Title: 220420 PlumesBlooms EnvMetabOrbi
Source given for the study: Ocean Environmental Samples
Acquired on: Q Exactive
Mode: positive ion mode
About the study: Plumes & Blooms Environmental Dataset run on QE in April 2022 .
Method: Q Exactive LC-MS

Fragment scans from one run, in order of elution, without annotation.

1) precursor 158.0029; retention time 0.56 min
[78.997 = 21 / 97.008 = 44 / 106.992 = 100 / 125.003 = 93 / 130.008 = 4 / 158.003 = 4]

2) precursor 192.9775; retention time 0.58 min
[84.960 = 100 / 102.970 = 17 / 107.960 = 10 / 120.981 = 6 / 129.020 = 4 / 151.950 = 3 / 166.961 = 3 / 182.956 = 2 / 190.945 = 2 / 192.977 = 22]

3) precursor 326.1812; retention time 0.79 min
[83.050 = 42 / 85.029 = 95 / 87.044 = 59 / 91.889 = 43 / 97.029 = 42 / 111.044 = 70 / 115.039 = 67 / 121.029 = 45 / 139.039 = 46 / 169.070 = 49 / 194.104 = 70 / 236.115 = 47 / 291.125 = 53 / 291.155 = 46 / 309.133 = 100]

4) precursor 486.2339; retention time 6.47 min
[83.050 = 35 / 95.049 = 39 / 104.107 = 98 / 107.086 = 38 / 109.065 = 34 / 121.065 = 31 / 125.060 = 34 / 147.081 = 36 / 163.076 = 33 / 173.096 = 38 / 177.091 = 32 / 184.074 = 100 / 189.091 = 32 / 313.144 = 42 / 327.159 = 32 / 331.155 = 34 / 359.149 = 35 / 373.166 = 42 / 377.160 = 33 / 387.181 = 40 / 391.180 = 51 / 401.158 = 45 / 405.196 = 52 / 419.169 = 54 / 433.184 = 51 / 437.188 = 31 / 451.204 = 74 / 454.256 = 49]

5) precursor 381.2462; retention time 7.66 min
[79.054 = 12 / 81.070 = 17 / 91.054 = 10 / 93.070 = 16 / 95.049 = 11 / 95.086 = 12 / 105.070 = 12 / 107.086 = 11 / 109.065 = 11 / 109.101 = 10 / 119.086 = 12 / 121.065 = 11 / 121.101 = 16 / 133.101 = 12 / 135.081 = 11 / 145.101 = 12 / 147.080 = 12 / 149.096 = 9 / 151.075 = 12 / 157.101 = 10 / 159.117 = 9 / 171.117 = 10 / 177.127 = 13 / 205.159 = 9 / 318.179 = 9 / 346.173 = 14 / 364.184 = 14 / 381.247 = 100]

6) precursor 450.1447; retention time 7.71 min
[76.040 = 41 / 81.070 = 45 / 95.049 = 37 / 97.065 = 68 / 107.049 = 97 / 107.086 = 40 / 109.065 = 56 / 124.076 = 59 / 125.096 = 39 / 126.092 = 40 / 131.086 = 44 / 159.081 = 67 / 161.096 = 37 / 172.097 = 69 / 211.112 = 37 / 227.128 = 39 / 239.144 = 62 / 245.138 = 79 / 267.139 = 79 / 285.149 = 79 / 303.115 = 76 / 321.125 = 91 / 357.102 = 100 / 378.147 = 49 / 415.164 = 45 / 415.219 = 60 / 433.176 = 41 / 450.140 = 71]

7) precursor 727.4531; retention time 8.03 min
[91.054 = 5 / 93.070 = 4 / 95.049 = 5 / 109.065 = 7 / 143.086 = 6 / 173.097 = 5 / 184.073 = 11 / 193.085 = 5 / 314.096 = 7 / 314.127 = 6 / 587.403 = 5 / 709.440 = 14 / 727.455 = 100]

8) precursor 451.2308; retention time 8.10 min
[81.070 = 8 / 95.049 = 12 / 95.086 = 9 / 97.065 = 11 / 105.070 = 10 / 107.086 = 10 / 109.065 = 13 / 109.101 = 10 / 119.086 = 10 / 121.065 = 9 / 121.102 = 14 / 123.080 = 15 / 125.060 = 9 / 125.096 = 9 / 135.081 = 12 / 137.060 = 12 / 139.076 = 11 / 145.101 = 9 / 149.096 = 13 / 159.081 = 9 / 159.117 = 10 / 161.096 = 9 / 169.101 = 8 / 187.112 = 9 / 203.107 = 8 / 395.169 = 9 / 416.212 = 11 / 451.234 = 100]

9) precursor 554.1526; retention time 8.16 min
[81.070 = 14 / 83.049 = 8 / 93.070 = 11 / 95.049 = 9 / 95.086 = 16 / 97.065 = 9 / 99.044 = 8 / 107.086 = 14 / 109.065 = 12 / 111.044 = 8 / 111.081 = 8 / 119.086 = 10 / 123.080 = 8 / 133.101 = 9 / 137.133 = 9 / 145.101 = 8 / 147.080 = 8 / 149.096 = 12 / 155.107 = 9 / 157.102 = 9 / 161.097 = 9 / 163.076 = 8 / 165.091 = 10 / 177.091 = 8 / 184.074 = 12 / 215.107 = 8 / 392.282 = 17 / 554.154 = 100]

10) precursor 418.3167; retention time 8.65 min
[79.055 = 29 / 81.070 = 23 / 83.049 = 14 / 90.091 = 13 / 93.070 = 14 / 95.086 = 15 / 97.065 = 22 / 99.044 = 15 / 105.070 = 13 / 107.086 = 13 / 109.065 = 32 / 117.070 = 16 / 119.086 = 16 / 123.080 = 15 / 125.060 = 17 / 135.081 = 15 / 139.076 = 13 / 145.101 = 13 / 151.075 = 13 / 155.107 = 30 / 161.096 = 13 / 217.124 = 13 / 224.977 = 21 / 252.972 = 24 / 355.190 = 15 / 383.187 = 20 / 401.194 = 22 / 418.315 = 100]

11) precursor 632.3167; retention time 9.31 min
[81.070 = 23 / 89.060 = 20 / 93.070 = 20 / 95.049 = 24 / 95.086 = 19 / 97.065 = 17 / 99.044 = 13 / 104.107 = 20 / 105.070 = 14 / 107.086 = 18 / 109.065 = 15 / 109.101 = 18 / 119.086 = 18 / 121.065 = 11 / 121.101 = 14 / 123.081 = 12 / 131.086 = 15 / 133.101 = 15 / 145.101 = 15 / 147.080 = 15 / 149.096 = 13 / 156.102 = 15 / 159.081 = 16 / 187.112 = 13 / 249.186 = 12 / 534.383 = 14 / 614.311 = 14 / 632.316 = 100]

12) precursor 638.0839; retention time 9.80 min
[79.054 = 60 / 81.070 = 61 / 91.054 = 72 / 93.070 = 68 / 95.086 = 61 / 97.065 = 51 / 101.060 = 57 / 105.070 = 74 / 107.086 = 57 / 117.070 = 83 / 119.086 = 73 / 129.070 = 86 / 131.086 = 82 / 135.081 = 64 / 137.060 = 52 / 143.086 = 94 / 145.101 = 95 / 147.081 = 60 / 149.096 = 55 / 155.086 = 58 / 157.101 = 94 / 159.117 = 64 / 169.101 = 85 / 171.117 = 63 / 183.117 = 88 / 185.096 = 100 / 187.112 = 51 / 217.122 = 60]

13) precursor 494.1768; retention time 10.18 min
[79.055 = 48 / 81.070 = 69 / 91.054 = 78 / 93.070 = 76 / 95.086 = 52 / 101.060 = 45 / 104.107 = 65 / 105.070 = 91 / 107.086 = 65 / 117.070 = 69 / 119.086 = 72 / 121.101 = 50 / 129.070 = 58 / 131.086 = 96 / 133.101 = 88 / 143.086 = 60 / 145.101 = 100 / 147.117 = 65 / 157.101 = 61 / 159.117 = 59 / 169.101 = 51 / 171.117 = 87 / 173.133 = 56 / 183.117 = 53 / 197.133 = 46 / 213.164 = 45 / 313.216 = 40 / 314.224 = 69]
